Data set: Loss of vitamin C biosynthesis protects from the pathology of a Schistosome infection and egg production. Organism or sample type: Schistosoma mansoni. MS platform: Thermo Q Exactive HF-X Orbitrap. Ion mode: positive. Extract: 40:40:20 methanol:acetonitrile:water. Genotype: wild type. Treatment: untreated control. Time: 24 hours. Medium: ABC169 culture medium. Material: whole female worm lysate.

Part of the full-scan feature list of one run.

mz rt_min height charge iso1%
212.101 11.88 1.2e5 - -
275.977 11.90 1.1e5 - -
590.424 11.90 9.3e4 - -
125.107 11.90 8.5e4 - -
130.159 11.90 7.7e4 - -
185.091 11.90 7.0e4 - -
264.010 11.92 1.2e5 - -
392.128 11.92 9.0e4 - -
189.073 11.92 8.6e4 - -
128.953 11.93 3.1e5 - -
144.927 11.93 2.9e5 - -
375.936 11.93 1.6e5 - -
160.901 11.93 1.4e5 - -
452.879 11.93 1.1e5 - -
430.087 11.93 1.1e5 - -
70.066 11.93 1.1e5 - -
248.058 11.93 1.1e5 - -
120.080 11.93 1.1e5 - -
239.105 11.99 1.4e6 - -
104.107 11.99 5.7e5 - -
355.069 11.99 1.8e5 - -
198.000 11.99 1.2e5 - -
172.152 11.99 1.1e5 - -
280.982 11.99 8.4e4 - -
234.076 12.01 9.6e5 - -
250.050 12.01 9.0e5 - -
147.109 12.01 3.4e5 - -
161.078 12.01 1.6e5 - -
212.089 12.03 1.8e5 - -
147.145 12.05 7.8e5 - -
194.084 12.05 1.8e5 - -
1048.685 12.05 1.7e5 - -
925.034 12.05 1.6e5 - -
100.112 12.05 1.1e5 - -
147.109 12.07 1.1e6 - -
147.104 12.07 2.9e5 - -
923.277 12.07 1.8e5 - -
999.541 12.07 1.2e5 - -
363.045 12.09 2.9e5 - -
185.068 12.09 2.3e5 - -
358.199 12.11 1.6e6 1 15
147.109 12.11 1.2e6 - -
169.094 12.11 8.9e5 - -
446.119 12.11 3.3e5 - -
147.102 12.11 3.2e5 - -
147.122 12.11 2.7e5 - -
147.097 12.11 2.0e5 - -
96.063 12.11 1.9e5 - -
96.044 12.11 1.9e5 - -
295.102 12.11 1.6e5 - -
191.076 12.13 1.3e6 - -
359.163 12.13 3.2e5 - -
225.400 12.13 2.8e5 - -
111.091 12.13 2.2e5 - -
231.091 12.13 1.4e5 - -
300.470 12.13 1.2e5 - -
213.094 12.13 1.0e5 - -
148.109 12.14 5.0e5 - -
112.075 12.14 3.1e5 - -
156.080 12.14 2.4e5 - -
144.065 12.14 1.7e5 - -
375.137 12.14 1.4e5 - -
129.102 12.16 1.5e6 - -
923.527 12.16 3.2e5 - -
413.163 12.16 2.9e5 - -
327.079 12.16 2.7e5 - -
82.065 12.16 2.5e5 - -
977.706 12.16 2.3e5 - -
225.402 12.16 2.2e5 - -
101.107 12.16 2.1e5 - -
818.079 12.16 2.0e5 - -
182.081 12.16 1.9e5 - -
150.058 12.16 1.4e5 - -
94.065 12.16 1.2e5 - -
148.060 12.16 1.2e5 - -
285.068 12.16 9.5e4 - -
147.116 12.18 1.5e6 - -
247.165 12.18 7.7e5 - -
102.091 12.18 3.3e5 - -
147.125 12.18 2.2e5 - -
147.101 12.18 2.0e5 - -
169.133 12.18 1.8e5 - -
212.037 12.18 1.7e5 - -
100.075 12.18 1.5e5 - -
147.146 12.20 9.2e5 - -
214.090 12.20 7.3e5 - -
147.117 12.20 6.6e5 - -
147.107 12.20 2.7e5 - -
147.124 12.20 2.4e5 - -
225.042 12.20 1.0e5 - -
207.050 12.22 3.9e5 - -
923.464 12.22 2.0e5 - -
111.074 12.22 1.5e5 - -
435.145 12.22 1.5e5 - -
423.181 12.22 1.3e5 - -
127.086 12.26 1.2e5 - -
88.021 12.28 1.2e5 - -
95.085 12.28 9.3e4 - -
119.089 12.30 8.4e5 - -
239.105 12.30 8.3e5 - -
118.110 12.30 1.6e5 - -
984.696 12.30 1.2e5 - -
214.099 12.30 1.1e5 - -
118.065 12.30 7.3e4 - -
146.980 12.32 1.0e5 - -
310.200 12.32 8.1e4 - -
266.160 12.34 2.2e5 - -
255.097 12.34 2.1e5 - -
78.955 12.34 1.7e5 - -
157.073 12.34 1.1e5 - -
246.181 12.35 2.3e5 - -
124.058 12.35 1.4e5 - -
383.216 12.35 1.4e5 - -
105.042 12.35 1.1e5 - -
502.996 12.35 9.5e4 - -
185.050 12.35 8.0e4 - -
126.102 12.37 1.6e5 - -
118.083 12.37 1.4e5 - -
275.977 12.37 1.0e5 - -
162.076 12.41 2.3e5 - -
385.151 12.41 2.2e5 - -
369.120 12.41 1.3e5 - -
207.017 12.41 1.3e5 - -
160.075 12.43 1.9e6 - -
70.065 12.43 6.3e5 - -
175.112 12.45 5.4e5 - -
175.127 12.45 3.0e5 - -
110.060 12.45 1.5e5 - -
213.159 12.45 1.3e5 - -
228.195 12.45 1.3e5 - -
374.902 12.45 9.7e4 - -
177.102 12.47 2.6e5 - -
124.039 12.47 1.3e5 - -
175.161 12.49 1.2e6 - -
464.142 12.49 2.6e5 - -
175.098 12.49 2.4e5 - -
923.275 12.49 2.1e5 - -
224.127 12.49 1.1e5 - -
175.115 12.51 1.5e6 - -
128.070 12.51 9.5e5 - -
175.137 12.51 2.7e5 - -
70.066 12.51 2.1e5 - -
221.084 12.51 1.9e5 - -
370.294 12.51 1.1e5 - -
178.122 12.51 8.8e4 - -
221.016 12.51 8.0e4 - -
175.114 12.53 2.1e6 - -
197.100 12.53 1.8e6 - -
171.149 12.53 1.6e6 1 9
219.082 12.53 5.9e5 - -
175.128 12.53 3.8e5 - -
114.102 12.53 2.6e5 - -
179.090 12.53 9.3e4 - -
208.169 12.55 1.7e5 - -
280.983 12.55 1.2e5 - -
300.470 12.55 1.2e5 - -
176.165 12.55 1.1e5 - -
130.097 12.56 2.3e6 1 4
158.092 12.56 2.0e6 1 7
194.117 12.56 3.9e5 - -
355.085 12.56 2.9e5 - -
174.510 12.56 2.2e5 - -
175.731 12.56 2.2e5 - -
187.126 12.56 1.7e5 - -
375.936 12.56 1.1e5 - -
253.095 12.56 1.0e5 - -
176.116 12.58 1.4e6 - -
195.087 12.58 3.2e5 - -
157.108 12.58 2.1e5 - -
170.128 12.58 1.9e5 - -
349.230 12.58 1.7e5 - -
546.398 12.58 1.6e5 - -
915.457 12.58 1.5e5 - -
372.100 12.58 1.4e5 - -
131.129 12.58 1.4e5 - -
299.977 12.58 1.2e5 - -
173.222 12.58 1.1e5 - -
105.042 12.58 1.1e5 - -
177.047 12.58 1.0e5 - -
403.180 12.58 9.8e4 - -
359.027 12.58 7.9e4 - -
175.075 12.60 1.4e6 1 8
175.109 12.60 4.7e5 - -
213.074 12.60 3.8e5 - -
502.372 12.60 1.7e5 - -
419.314 12.60 1.7e5 - -
371.211 12.60 1.6e5 - -
195.122 12.60 1.1e5 - -
89.079 12.60 8.5e4 - -
175.123 12.62 2.2e6 - -
235.056 12.62 3.1e5 - -
175.139 12.62 2.9e5 - -
923.400 12.62 1.7e5 - -
77.871 12.62 9.6e4 - -
117.074 12.64 2.2e5 - -
225.403 12.64 2.2e5 - -
213.159 12.64 1.5e5 - -
172.116 12.64 1.3e5 - -
175.125 12.66 1.0e6 - -
177.102 12.66 2.8e5 - -
98.060 12.66 1.8e5 - -
159.112 12.66 1.5e5 - -
228.195 12.66 1.5e5 - -
1029.767 12.66 1.2e5 - -
124.058 12.68 1.4e5 - -
509.021 12.68 1.2e5 - -
175.115 12.70 1.1e6 - -
175.163 12.70 8.3e5 - -
170.096 12.70 7.9e4 - -
202.180 12.70 6.7e4 - -
175.135 12.72 4.6e5 - -
225.042 12.72 1.1e5 - -
177.123 12.74 3.0e5 - -
246.206 12.74 2.0e5 - -
161.078 12.74 2.0e5 - -
458.346 12.74 1.8e5 - -
100.075 12.74 1.5e5 - -
159.076 12.74 1.2e5 - -
81.045 12.74 1.2e5 - -
101.071 12.74 9.1e4 - -
177.125 12.74 8.5e4 - -
175.106 12.76 3.4e5 - -
295.102 12.76 1.7e5 - -
391.051 12.76 1.5e5 - -
310.200 12.76 1.3e5 - -
230.139 12.76 1.3e5 - -
508.001 12.76 1.2e5 - -
297.081 12.76 9.5e4 - -
252.143 12.76 6.7e4 - -
125.107 12.77 1.3e5 - -
199.107 12.77 9.2e4 - -
194.083 12.77 7.1e4 - -
590.424 12.79 9.2e4 - -
175.077 12.81 4.8e5 - -
75.100 12.81 7.9e4 - -
212.152 12.81 7.7e4 - -
164.091 12.81 5.9e4 - -
177.102 12.83 2.5e5 - -
923.338 12.83 1.4e5 - -
127.086 12.83 1.0e5 - -
388.126 12.83 5.8e4 - -
90.055 12.85 2.0e6 - -
144.982 12.85 3.0e5 - -
133.097 12.85 1.9e5 - -
923.401 12.85 1.7e5 - -
698.253 12.85 1.2e5 - -
314.917 12.85 1.0e5 - -
140.001 12.85 9.8e4 - -
228.231 12.85 7.6e4 - -
239.026 12.85 6.3e4 - -
382.043 12.85 5.9e4 - -
331.044 12.85 5.1e4 - -
223.063 12.87 3.1e5 - -
114.073 12.87 9.3e4 - -
144.927 12.89 2.9e5 - -
109.101 12.89 8.9e4 - -
94.929 12.91 1.1e5 - -
138.054 12.91 9.7e4 - -
403.179 12.91 5.1e4 - -
130.159 12.93 1.0e5 - -
136.075 12.93 8.3e4 - -
239.148 12.93 8.0e4 - -
391.283 12.93 7.0e4 - -
150.026 12.93 4.7e4 - -
225.404 12.95 1.3e5 - -
195.122 12.95 1.0e5 - -
156.080 12.95 8.0e4 - -
175.091 12.95 7.1e4 - -
185.092 12.95 6.9e4 - -
167.081 12.95 6.7e4 - -
126.102 12.97 1.5e5 - -
370.294 12.97 8.7e4 - -
202.180 12.97 6.9e4 - -
170.096 12.97 5.1e4 - -
94.065 12.99 4.5e4 - -
258.021 13.00 5.4e4 - -
76.076 13.00 4.4e4 - -
204.995 13.02 6.6e4 - -
246.206 13.04 1.5e5 - -
212.089 13.06 9.7e4 - -
150.058 13.06 8.4e4 - -
152.070 13.08 9.5e4 - -
391.283 13.08 7.0e4 - -
81.033 13.08 6.1e4 - -
87.044 13.08 4.8e4 - -
189.134 13.12 6.2e5 - -
159.076 13.12 1.2e5 - -
331.044 13.12 6.4e4 - -
151.096 13.12 6.1e4 - -
109.101 13.12 5.8e4 - -
523.996 13.12 4.5e4 - -
247.166 13.14 2.3e5 - -
156.080 13.14 9.9e4 - -
213.122 13.14 9.4e4 - -
339.970 13.14 9.2e4 - -
75.100 13.14 6.8e4 - -
72.044 13.14 6.6e4 - -
214.098 13.14 6.0e4 - -
194.081 13.14 5.2e4 - -
150.112 13.14 4.9e4 - -
207.017 13.16 1.0e5 - -
347.333 13.16 4.1e4 - -
269.107 13.18 5.7e4 - -
152.047 13.20 2.4e5 - -
212.089 13.20 1.2e5 - -
157.073 13.20 1.1e5 - -
189.073 13.20 9.5e4 - -
156.072 13.20 8.8e4 - -
117.102 13.20 8.7e4 - -
202.180 13.20 7.8e4 - -
148.116 13.20 7.2e4 - -
344.226 13.20 5.9e4 - -
162.112 13.22 2.3e5 - -
156.113 13.22 1.0e5 - -
200.128 13.22 7.2e4 - -
133.060 13.22 6.2e4 - -
414.320 13.24 1.1e5 - -
193.133 13.24 9.1e4 - -
257.967 13.24 8.8e4 - -
96.922 13.24 6.3e4 - -
122.106 13.24 4.9e4 - -
82.052 13.24 4.7e4 - -
584.354 13.24 4.4e4 - -
146.980 13.25 1.2e5 - -
100.039 13.25 5.8e4 - -
164.091 13.27 9.5e4 - -
175.163 13.27 9.3e4 - -
80.948 13.27 8.6e4 - -
145.008 13.27 6.9e4 - -
143.081 13.27 6.6e4 - -
122.056 13.27 5.5e4 - -
119.126 13.27 4.6e4 - -
142.086 13.27 4.5e4 - -
166.107 13.27 3.9e4 - -
97.040 13.29 1.4e5 - -
212.164 13.29 6.6e4 - -
699.254 13.31 6.9e4 - -
155.154 13.31 4.9e4 - -
118.110 13.33 1.3e5 - -
915.345 13.33 8.5e4 - -
156.080 13.37 1.2e5 - -
136.075 13.37 8.2e4 - -
915.457 13.37 7.6e4 - -
869.085 13.37 6.7e4 - -
150.112 13.37 5.6e4 - -
178.986 13.37 4.5e4 - -
84.081 13.39 1.3e6 - -
212.100 13.39 1.0e5 - -
454.814 13.39 4.3e4 - -
118.088 13.41 1.8e5 - -
118.088 13.41 1.5e5 - -
185.050 13.41 1.4e5 - -
93.044 13.41 1.1e5 - -
224.127 13.41 1.0e5 - -
158.081 13.41 8.4e4 - -
148.096 13.41 7.7e4 - -
154.044 13.41 7.3e4 - -
194.081 13.41 7.2e4 - -
97.076 13.43 1.3e5 - -
186.075 13.43 7.5e4 - -
562.340 13.43 7.1e4 - -
155.081 13.43 7.0e4 - -
313.174 13.43 5.7e4 - -
121.064 13.43 5.7e4 - -
129.073 13.43 5.3e4 - -
96.044 13.45 2.1e5 - -
199.107 13.45 5.1e4 - -
311.944 13.50 8.3e4 - -
87.055 13.50 8.0e4 - -
118.065 13.50 6.8e4 - -
257.148 13.50 6.1e4 - -
258.021 13.50 5.3e4 - -
128.953 13.52 3.5e5 - -
140.107 13.52 5.9e4 - -
109.101 13.52 5.9e4 - -
239.138 13.52 4.7e4 - -
89.071 13.54 1.1e5 - -
158.153 13.54 5.5e4 - -
452.879 13.56 1.9e5 - -
111.074 13.56 1.0e5 - -
403.178 13.56 8.4e4 - -
200.127 13.56 6.3e4 - -
74.096 13.58 2.2e6 - -
160.901 13.58 1.5e5 - -
212.101 13.58 1.2e5 - -
137.065 13.58 7.0e4 - -
284.221 13.58 5.6e4 - -
228.063 13.58 4.8e4 - -
212.089 13.60 1.1e5 - -
193.001 13.60 1.1e5 - -
198.123 13.60 9.3e4 - -
212.090 13.60 8.6e4 - -
70.066 13.60 8.6e4 - -
421.172 13.60 7.4e4 - -
149.070 13.60 5.8e4 - -
154.044 13.60 5.7e4 - -
452.320 13.60 5.4e4 - -
222.054 13.60 4.0e4 - -
194.084 13.62 8.8e4 - -
205.047 13.62 8.2e4 - -
